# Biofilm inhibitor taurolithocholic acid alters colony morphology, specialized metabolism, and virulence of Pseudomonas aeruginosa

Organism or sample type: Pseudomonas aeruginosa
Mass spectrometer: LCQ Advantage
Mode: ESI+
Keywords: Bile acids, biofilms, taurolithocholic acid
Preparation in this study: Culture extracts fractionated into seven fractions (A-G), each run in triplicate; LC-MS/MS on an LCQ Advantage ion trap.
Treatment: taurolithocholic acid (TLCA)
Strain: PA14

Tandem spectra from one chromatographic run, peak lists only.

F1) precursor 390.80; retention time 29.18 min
(112.42; 2)
(148.87; 100)
(166.63; 52)
(259.23; 1)
(260.33; 14)
(278.63; 62)

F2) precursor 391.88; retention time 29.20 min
(112.40; 4)
(148.88; 94)
(166.65; 53)
(254.62; 1)
(258.38; 2)
(259.22; 2)
(259.84; 4)
(260.46; 30)
(278.63; 100)

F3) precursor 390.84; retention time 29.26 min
(111.90; 2)
(112.61; 3)
(148.87; 100)
(165.92; 2)
(166.64; 52)
(259.49; 6)
(260.44; 17)
(277.91; 5)
(278.67; 73)

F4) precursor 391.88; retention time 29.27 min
(111.79; 2)
(112.54; 5)
(148.89; 100)
(166.65; 52)
(257.88; 1)
(259.68; 7)
(260.44; 24)
(277.60; 2)
(278.64; 95)

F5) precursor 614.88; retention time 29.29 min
(194.43; 23)
(249.63; 8)
(259.97; 19)
(306.45; 8)
(315.44; 28)
(367.24; 5)
(370.49; 8)
(371.26; 19)
(378.36; 10)
(386.70; 9)
(390.69; 17)
(418.53; 14)
(427.24; 9)
(456.66; 18)
(482.97; 7)
(498.83; 8)
(499.49; 7)
(501.69; 34)
(517.75; 17)
(557.95; 46)
(566.71; 4)
(568.27; 18)
(568.95; 100)
(569.94; 12)
(574.73; 12)
(576.11; 16)
(611.35; 14)
(612.75; 11)

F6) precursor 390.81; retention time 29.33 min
(112.39; 3)
(148.86; 100)
(166.03; 2)
(166.66; 49)
(257.15; 2)
(258.04; 1)
(259.30; 3)
(260.41; 14)
(275.96; 1)
(278.59; 84)

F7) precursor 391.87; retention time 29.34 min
(112.53; 4)
(148.87; 100)
(150.03; 1)
(166.00; 1)
(166.68; 49)
(260.35; 39)
(278.63; 90)
(279.70; 1)

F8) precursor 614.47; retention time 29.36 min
(176.84; 20)
(243.44; 15)
(305.16; 16)
(306.43; 22)
(344.79; 13)
(356.63; 11)
(361.68; 25)
(362.44; 29)
(363.22; 20)
(377.84; 13)
(388.59; 15)
(418.15; 59)
(455.75; 17)
(456.60; 55)
(462.82; 37)
(463.90; 21)
(498.42; 15)
(499.79; 40)
(500.89; 13)
(517.99; 17)
(557.17; 30)
(558.06; 19)
(568.96; 100)
(569.92; 32)
(575.04; 69)
(575.96; 23)
(610.85; 73)
(611.46; 12)

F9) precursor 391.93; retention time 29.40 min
(112.48; 8)
(148.85; 92)
(166.62; 55)
(259.50; 9)
(260.44; 27)
(277.59; 1)
(278.61; 100)
(279.57; 1)

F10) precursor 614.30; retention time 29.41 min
(193.54; 19)
(202.40; 12)
(249.77; 51)
(265.37; 15)
(305.56; 12)
(306.17; 20)
(315.36; 22)
(362.29; 24)
(368.57; 17)
(386.52; 42)
(390.75; 15)
(418.15; 76)
(418.94; 14)
(451.67; 16)
(462.74; 74)
(498.90; 100)
(499.85; 14)
(522.68; 18)
(556.78; 14)
(557.60; 27)
(568.89; 71)
(575.04; 68)
(575.86; 31)
(577.21; 15)
(591.67; 17)
(610.48; 78)
(611.16; 30)
(611.83; 42)

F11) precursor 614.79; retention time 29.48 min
(194.57; 11)
(203.19; 31)
(278.77; 11)
(356.84; 17)
(362.08; 11)
(362.93; 14)
(371.56; 29)
(378.50; 18)
(390.84; 28)
(418.40; 44)
(427.08; 20)
(456.84; 29)
(463.54; 24)
(483.94; 15)
(498.69; 13)
(500.71; 13)
(501.87; 11)
(518.17; 13)
(558.02; 34)
(559.28; 12)
(568.95; 100)
(569.82; 22)
(575.05; 28)
(575.90; 22)
(577.23; 14)
(610.85; 15)
(611.68; 18)
(613.04; 15)

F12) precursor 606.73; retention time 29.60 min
(306.14; 3)
(306.92; 2)
(362.46; 1)
(380.95; 2)
(410.39; 9)
(411.23; 3)
(417.30; 1)
(418.26; 4)
(419.82; 2)
(425.96; 3)
(428.43; 3)
(438.02; 5)
(483.06; 1)
(492.98; 4)
(493.85; 43)
(549.52; 69)
(550.15; 100)
(595.05; 3)
(595.94; 5)
(597.04; 9)
(606.98; 4)

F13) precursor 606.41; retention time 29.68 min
(307.14; 1)
(354.58; 2)
(362.83; 3)
(410.25; 6)
(411.08; 1)
(417.53; 1)
(418.74; 6)
(425.86; 3)
(426.66; 1)
(437.41; 2)
(484.60; 2)
(493.42; 30)
(494.10; 2)
(549.52; 100)
(550.21; 9)
(594.94; 5)
(596.03; 5)
(596.97; 1)

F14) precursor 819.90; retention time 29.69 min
(428.92; 62)
(488.71; 71)
(523.93; 61)
(540.52; 18)
(640.06; 66)
(645.68; 39)
(663.01; 79)
(681.17; 65)
(706.68; 54)
(760.09; 36)
(775.18; 100)
(804.27; 59)
(820.04; 94)

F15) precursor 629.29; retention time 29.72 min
(353.18; 6)
(420.85; 4)
(433.27; 100)
(494.01; 65)
(516.50; 2)
(613.83; 10)
(629.02; 90)

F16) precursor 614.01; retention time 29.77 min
(193.58; 12)
(194.28; 6)
(258.43; 11)
(278.81; 8)
(305.58; 19)
(306.57; 12)
(361.82; 40)
(386.02; 8)
(386.83; 8)
(390.85; 11)
(417.87; 54)
(418.64; 13)
(433.84; 16)
(436.63; 10)
(456.72; 7)
(462.88; 57)
(463.87; 15)
(498.75; 78)
(499.69; 18)
(501.59; 6)
(557.01; 20)
(567.14; 11)
(568.89; 13)
(575.03; 100)
(575.92; 25)
(592.40; 6)
(609.70; 7)
(610.73; 98)

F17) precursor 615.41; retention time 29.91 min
(259.16; 13)
(263.38; 10)
(278.93; 17)
(314.53; 2)
(391.79; 5)
(418.73; 16)
(420.31; 11)
(434.82; 2)
(456.59; 4)
(457.74; 4)
(459.01; 20)
(464.76; 13)
(496.67; 12)
(501.71; 18)
(502.43; 29)
(514.25; 3)
(515.27; 2)
(516.76; 10)
(558.43; 100)
(568.73; 16)
(569.33; 9)
(569.97; 33)
(570.88; 10)
(577.33; 7)
(578.24; 7)
(579.15; 2)
(593.25; 3)

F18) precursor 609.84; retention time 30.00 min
(268.80; 3)
(284.78; 17)
(297.28; 3)
(298.29; 3)
(309.31; 8)
(354.79; 100)
(370.93; 1)
(372.47; 6)
(386.43; 4)
(402.57; 5)
(414.82; 14)
(451.01; 19)
(460.95; 3)
(496.86; 32)
(522.35; 4)
(553.62; 12)
(556.35; 6)
(595.11; 1)
(610.19; 17)
